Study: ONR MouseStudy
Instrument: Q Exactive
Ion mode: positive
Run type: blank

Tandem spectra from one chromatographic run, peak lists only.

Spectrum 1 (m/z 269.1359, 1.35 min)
mass | rel_int
:--- | :---
80.9481 | 5
105.0336 | 15
136.0616 | 6
246.2525 | 5
269.1362 | 100

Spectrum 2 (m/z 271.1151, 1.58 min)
mass | rel_int
:--- | :---
80.9479 | 5
84.9598 | 15
135.0025 | 6
174.8998 | 5
192.9104 | 17
210.9219 | 6
220.9057 | 4
225.1105 | 4
230.1399 | 23
231.1249 | 6
238.9165 | 3
248.9009 | 20
252.2312 | 3
254.2479 | 5
266.9099 | 6
271.1148 | 100

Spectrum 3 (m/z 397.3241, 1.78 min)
mass | rel_int
:--- | :---
80.8954 | 3
80.9482 | 3
100.9087 | 2
131.9636 | 2
351.9838 | 3
379.3140 | 100
380.3158 | 31
397.3247 | 40

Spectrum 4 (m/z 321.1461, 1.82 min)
mass | rel_int
:--- | :---
76.9426 | 4
90.9768 | 5
150.9818 | 4
307.6718 | 5
321.1452 | 100

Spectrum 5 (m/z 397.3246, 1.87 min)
mass | rel_int
:--- | :---
80.9478 | 2
321.3260 | 3
379.3140 | 100
380.3176 | 31
397.3246 | 30

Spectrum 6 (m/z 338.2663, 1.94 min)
mass | rel_int
:--- | :---
80.9481 | 11
82.9451 | 5
220.0105 | 2
278.1852 | 2
296.1513 | 3
338.2665 | 100

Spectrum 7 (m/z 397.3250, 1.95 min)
mass | rel_int
:--- | :---
379.3141 | 100
380.3171 | 30
397.3252 | 32

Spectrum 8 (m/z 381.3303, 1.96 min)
mass | rel_int
:--- | :---
80.9478 | 3
87.1003 | 2
87.9358 | 3
87.9854 | 2
90.9763 | 2
129.0480 | 18
145.0424 | 19
363.3197 | 4
381.3301 | 100

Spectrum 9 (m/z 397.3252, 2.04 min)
mass | rel_int
:--- | :---
379.3143 | 100
380.3174 | 32
397.3247 | 25

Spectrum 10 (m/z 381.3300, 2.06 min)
mass | rel_int
:--- | :---
80.9481 | 2
90.9768 | 3
113.0494 | 1
115.1118 | 2
129.0480 | 16
131.0276 | 2
136.1035 | 1
145.0428 | 14
173.1541 | 6
363.3185 | 5
381.3300 | 100

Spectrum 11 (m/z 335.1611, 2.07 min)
mass | rel_int
:--- | :---
80.9482 | 15
90.9768 | 10
159.1396 | 2
195.8392 | 2
231.8899 | 2
335.1617 | 100

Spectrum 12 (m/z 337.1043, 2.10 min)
mass | rel_int
:--- | :---
80.9480 | 25
82.9452 | 5
90.9768 | 20
91.9266 | 4
95.0858 | 6
149.0711 | 4
273.7462 | 4
337.1047 | 100

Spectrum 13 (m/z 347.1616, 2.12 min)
mass | rel_int
:--- | :---
80.9479 | 10
82.9451 | 2
90.9767 | 17
347.1615 | 100

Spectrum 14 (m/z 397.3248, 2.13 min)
mass | rel_int
:--- | :---
357.1484 | 2
379.3141 | 100
380.3172 | 31
397.3252 | 28

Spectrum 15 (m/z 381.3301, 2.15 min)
mass | rel_int
:--- | :---
77.0061 | 1
80.9482 | 1
90.9768 | 2
113.0167 | 1
129.0477 | 14
131.0276 | 1
139.1619 | 1
145.0428 | 19
347.2893 | 2
363.3182 | 7
364.3235 | 2
365.1364 | 1
365.2973 | 5
381.3298 | 100

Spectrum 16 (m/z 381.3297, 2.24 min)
mass | rel_int
:--- | :---
87.0439 | 1
90.9765 | 5
113.0164 | 1
129.0480 | 16
142.1843 | 1
145.0427 | 19
146.0456 | 1
210.2030 | 1
347.2877 | 1
363.3178 | 7
364.3213 | 1
365.2997 | 1
381.3298 | 100

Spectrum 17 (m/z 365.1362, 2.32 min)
mass | rel_int
:--- | :---
77.9093 | 2
79.9732 | 2
80.9480 | 16
82.9452 | 14
89.0598 | 6
90.9767 | 22
133.0859 | 4
151.0977 | 3
195.1230 | 4
218.7862 | 3
314.8045 | 2
349.2944 | 4
365.1362 | 100

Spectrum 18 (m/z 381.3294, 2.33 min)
mass | rel_int
:--- | :---
80.9479 | 1
81.8819 | 1
90.9767 | 5
107.9666 | 1
113.0164 | 3
129.0478 | 15
131.0270 | 3
141.0906 | 1
145.0428 | 20
146.0421 | 1
147.0217 | 1
179.1032 | 1
325.6557 | 1
347.2897 | 1
348.2895 | 1
363.3200 | 5
364.3221 | 3
365.2981 | 5
381.3296 | 100

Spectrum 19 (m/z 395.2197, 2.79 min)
mass | rel_int
:--- | :---
80.9481 | 17
87.9770 | 17
90.9767 | 100
116.9720 | 35
116.9847 | 18
131.0009 | 13
145.0159 | 10
157.0161 | 9
158.9643 | 38
158.9950 | 29
170.9950 | 5
173.0111 | 40
174.9904 | 49
177.0062 | 30
184.8882 | 15
185.0108 | 20
187.0265 | 17
189.0057 | 57
191.0218 | 17
195.1231 | 5
199.0262 | 6
203.0213 | 16
209.0839 | 9
226.9524 | 7
313.1645 | 28
331.1778 | 80
332.1810 | 17
349.1887 | 44

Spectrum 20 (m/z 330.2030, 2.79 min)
mass | rel_int
:--- | :---
83.0606 | 10
90.9768 | 3
124.0870 | 66
125.0711 | 3
125.0905 | 4
148.0871 | 14
165.1136 | 59
166.0976 | 23
166.1173 | 6
207.1242 | 100
208.1275 | 13
226.8786 | 4
230.1393 | 2
244.8891 | 4
266.8714 | 7
284.8841 | 5

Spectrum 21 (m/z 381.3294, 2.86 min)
mass | rel_int
:--- | :---
80.9481 | 8
82.9450 | 1
90.9767 | 9
129.0477 | 18
131.0274 | 2
145.0428 | 19
184.8894 | 14
336.8957 | 2
347.2890 | 2
363.3179 | 6
364.3219 | 2
365.3002 | 2
381.3297 | 100

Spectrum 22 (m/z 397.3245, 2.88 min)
mass | rel_int
:--- | :---
80.9481 | 16
82.9449 | 4
90.9766 | 4
115.9641 | 8
149.8973 | 2
184.8888 | 9
332.8177 | 3
333.8234 | 3
379.3139 | 100
380.3176 | 35
397.3259 | 34

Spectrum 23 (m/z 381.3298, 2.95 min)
mass | rel_int
:--- | :---
80.9481 | 27
82.9449 | 6
84.9296 | 1
90.9765 | 2
107.9667 | 2
129.0478 | 15
145.0428 | 19
184.8889 | 2
235.2378 | 1
363.3201 | 8
365.2943 | 2
381.3297 | 100

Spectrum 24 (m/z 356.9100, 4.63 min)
mass | rel_int
:--- | :---
80.9481 | 6
82.9014 | 2
90.9767 | 100
142.8365 | 2
220.9348 | 76
220.9558 | 3
221.9377 | 4
288.9216 | 31

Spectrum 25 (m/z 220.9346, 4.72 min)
mass | rel_int
:--- | :---
90.9767 | 100
91.0541 | 11
119.0491 | 46
135.0438 | 10
153.9805 | 4
157.9740 | 2
163.0391 | 18
178.1228 | 48
178.9947 | 2
179.1058 | 3
181.1217 | 2
198.9780 | 3

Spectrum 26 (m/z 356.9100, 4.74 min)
mass | rel_int
:--- | :---
75.0446 | 2
80.9480 | 6
90.9767 | 100
103.0387 | 2
220.9349 | 72
227.2313 | 3
245.2139 | 3
288.9221 | 27

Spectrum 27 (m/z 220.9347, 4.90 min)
mass | rel_int
:--- | :---
80.9482 | 2
82.9447 | 2
90.9767 | 100
91.0538 | 7
111.9686 | 2
119.0492 | 39
123.9406 | 2
135.0438 | 10
137.8323 | 2
139.9640 | 2
152.0354 | 2
153.9809 | 3
157.8488 | 2
157.9740 | 3
163.0391 | 18
163.0749 | 2
163.0867 | 4
174.9848 | 4
178.1225 | 37
179.1073 | 3
180.1130 | 3
198.9773 | 3

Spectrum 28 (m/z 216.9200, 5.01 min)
mass | rel_int
:--- | :---
80.9480 | 100
90.9767 | 26
151.9393 | 8
153.9366 | 3
159.0078 | 3
175.0981 | 6
177.0185 | 2

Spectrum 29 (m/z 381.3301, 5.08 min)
mass | rel_int
:--- | :---
80.9483 | 5
82.9452 | 3
90.9767 | 5
107.9671 | 3
129.0481 | 14
131.0278 | 3
145.0429 | 14
147.9810 | 2
318.0644 | 3
348.1555 | 3
363.3184 | 6
381.3303 | 100

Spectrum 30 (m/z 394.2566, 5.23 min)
mass | rel_int
:--- | :---
80.9480 | 15
82.9450 | 5
90.9767 | 13
119.9786 | 6
149.0243 | 10
155.9897 | 5
228.0618 | 6
247.0755 | 7
302.2451 | 8
304.2612 | 52
394.2567 | 100

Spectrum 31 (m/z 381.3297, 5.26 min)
mass | rel_int
:--- | :---
80.9481 | 4
90.9767 | 9
107.9671 | 2
121.9706 | 1
129.0480 | 16
131.0269 | 2
142.0187 | 2
145.0428 | 17
184.8882 | 3
363.3166 | 4
364.3210 | 3
365.2971 | 2
381.3295 | 100

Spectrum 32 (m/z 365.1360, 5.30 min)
mass | rel_int
:--- | :---
80.9481 | 29
82.9451 | 9
83.0162 | 4
89.0598 | 15
90.9767 | 36
152.0137 | 4
195.1223 | 4
349.2923 | 7
365.1360 | 100

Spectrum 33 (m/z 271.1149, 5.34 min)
mass | rel_int
:--- | :---
80.9480 | 4
82.9452 | 4
85.0656 | 3
85.1013 | 3
104.9530 | 3
124.0869 | 4
135.0026 | 13
148.0867 | 3
149.0712 | 4
184.8881 | 5
189.1133 | 4
195.1369 | 5
230.1182 | 5
230.1401 | 100
231.1239 | 40
235.2078 | 3
271.1142 | 87

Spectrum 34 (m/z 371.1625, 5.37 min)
mass | rel_int
:--- | :---
80.9484 | 23
90.9767 | 100
124.0870 | 9
184.8893 | 28
203.9939 | 6
236.9085 | 8
312.7754 | 6
371.1602 | 55

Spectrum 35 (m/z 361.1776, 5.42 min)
mass | rel_int
:--- | :---
80.9480 | 18
90.9766 | 4
115.8901 | 2
125.9482 | 2
140.0677 | 2
184.8889 | 24
220.1505 | 2
249.8451 | 2
361.1775 | 100

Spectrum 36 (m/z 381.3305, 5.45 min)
mass | rel_int
:--- | :---
80.9482 | 3
82.9455 | 2
89.0597 | 7
90.9768 | 11
129.0481 | 15
131.0275 | 2
133.0861 | 3
145.0429 | 16
162.9981 | 2
184.8893 | 19
185.8910 | 2
190.9024 | 2
195.1219 | 2
231.0510 | 2
244.8453 | 2
307.6719 | 2
363.3173 | 7
364.3205 | 2
365.2979 | 3
370.9377 | 2
381.3300 | 100

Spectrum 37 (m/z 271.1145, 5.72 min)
mass | rel_int
:--- | :---
88.0926 | 2
92.0761 | 2
111.0552 | 6
124.0872 | 5
126.1271 | 3
128.1428 | 3
148.0872 | 5
149.0711 | 5
158.1543 | 3
189.1147 | 4
225.1114 | 4
230.1405 | 74
231.1245 | 30
271.1146 | 100

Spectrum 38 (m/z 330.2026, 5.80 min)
mass | rel_int
:--- | :---
83.0606 | 8
90.9769 | 4
124.0870 | 60
125.0709 | 3
125.0905 | 2
148.0870 | 13
165.1136 | 56
166.0975 | 22
166.1167 | 3
207.1242 | 100
208.1275 | 13
226.8785 | 4
230.1398 | 3
244.8892 | 3
266.8732 | 7
284.8839 | 5

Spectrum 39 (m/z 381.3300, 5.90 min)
mass | rel_int
:--- | :---
80.9481 | 22
81.9704 | 2
82.9451 | 8
90.9768 | 11
129.0477 | 13
131.0267 | 2
145.0429 | 18
172.0270 | 2
184.8897 | 10
238.1228 | 2
336.8966 | 3
363.3197 | 8
364.3244 | 2
381.3301 | 100

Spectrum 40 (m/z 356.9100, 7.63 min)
mass | rel_int
:--- | :---
80.9482 | 5
82.9455 | 3
90.9767 | 100
181.0375 | 4
220.9348 | 88
288.9218 | 33
328.8522 | 4

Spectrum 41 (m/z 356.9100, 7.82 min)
mass | rel_int
:--- | :---
80.9480 | 3
90.9767 | 100
99.9880 | 3
112.0662 | 2
220.9349 | 71
252.9557 | 3
288.9208 | 30

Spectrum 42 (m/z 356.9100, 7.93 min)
mass | rel_int
:--- | :---
80.9479 | 5
90.9767 | 100
103.0390 | 3
115.0286 | 3
149.8963 | 3
178.1020 | 3
220.9345 | 85
221.9392 | 4
262.7402 | 2
288.9221 | 28
309.9008 | 3

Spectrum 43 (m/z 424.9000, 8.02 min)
mass | rel_int
:--- | :---
90.9767 | 100
144.9136 | 3
174.9553 | 4
200.1764 | 3
220.9347 | 74
239.9828 | 4
266.0674 | 4
288.9223 | 38
362.1248 | 5
412.5082 | 5

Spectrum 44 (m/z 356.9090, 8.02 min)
mass | rel_int
:--- | :---
80.9481 | 5
86.8649 | 2
90.9767 | 100
193.1233 | 3
220.9145 | 4
220.9350 | 90
288.9211 | 45

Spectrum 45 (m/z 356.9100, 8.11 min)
mass | rel_int
:--- | :---
80.9481 | 5
90.9767 | 100
106.0145 | 2
115.0011 | 2
129.8955 | 2
188.8863 | 2
220.9347 | 77
245.9604 | 2
288.9212 | 26
300.1935 | 2
343.3336 | 2

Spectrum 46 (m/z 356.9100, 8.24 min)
mass | rel_int
:--- | :---
80.9481 | 3
82.9450 | 2
90.9767 | 100
220.9345 | 73
277.1054 | 3
278.7820 | 3
288.9213 | 27

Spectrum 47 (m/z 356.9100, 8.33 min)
mass | rel_int
:--- | :---
80.9481 | 5
86.9190 | 2
90.9767 | 100
116.8968 | 2
123.8423 | 3
176.0161 | 2
181.8059 | 2
209.9610 | 2
220.9347 | 65
268.9170 | 3
279.8830 | 3
288.9214 | 23

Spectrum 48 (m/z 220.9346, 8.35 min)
mass | rel_int
:--- | :---
90.9767 | 100
91.0543 | 10
119.0492 | 37
135.0443 | 11
163.0390 | 11
163.0745 | 2
165.0900 | 2
178.1227 | 37

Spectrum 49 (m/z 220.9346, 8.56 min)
mass | rel_int
:--- | :---
90.9767 | 100
91.0543 | 13
107.0487 | 2
119.0491 | 33
133.0650 | 3
135.0440 | 9
163.0389 | 15
163.0750 | 2
178.1227 | 35

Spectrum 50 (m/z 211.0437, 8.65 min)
mass | rel_int
:--- | :---
80.9480 | 28
84.9599 | 2
88.9524 | 7
147.9893 | 3
150.0662 | 35
151.0113 | 2
151.0707 | 14
152.0067 | 30
167.1537 | 6
168.0768 | 100
169.0799 | 11
192.1004 | 3
194.0175 | 2

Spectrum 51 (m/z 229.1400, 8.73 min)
mass | rel_int
:--- | :---
84.9598 | 9
90.9767 | 7
99.0077 | 100
116.9518 | 3
117.0183 | 29
118.9674 | 2
119.9750 | 2
128.9504 | 3
141.9839 | 2
148.0872 | 11
159.0078 | 9
162.0079 | 2
163.9402 | 9
163.9650 | 11
177.0186 | 8
181.9506 | 3
186.9556 | 2
187.0027 | 3
187.9868 | 3
189.1135 | 7
211.1263 | 13
229.1426 | 11
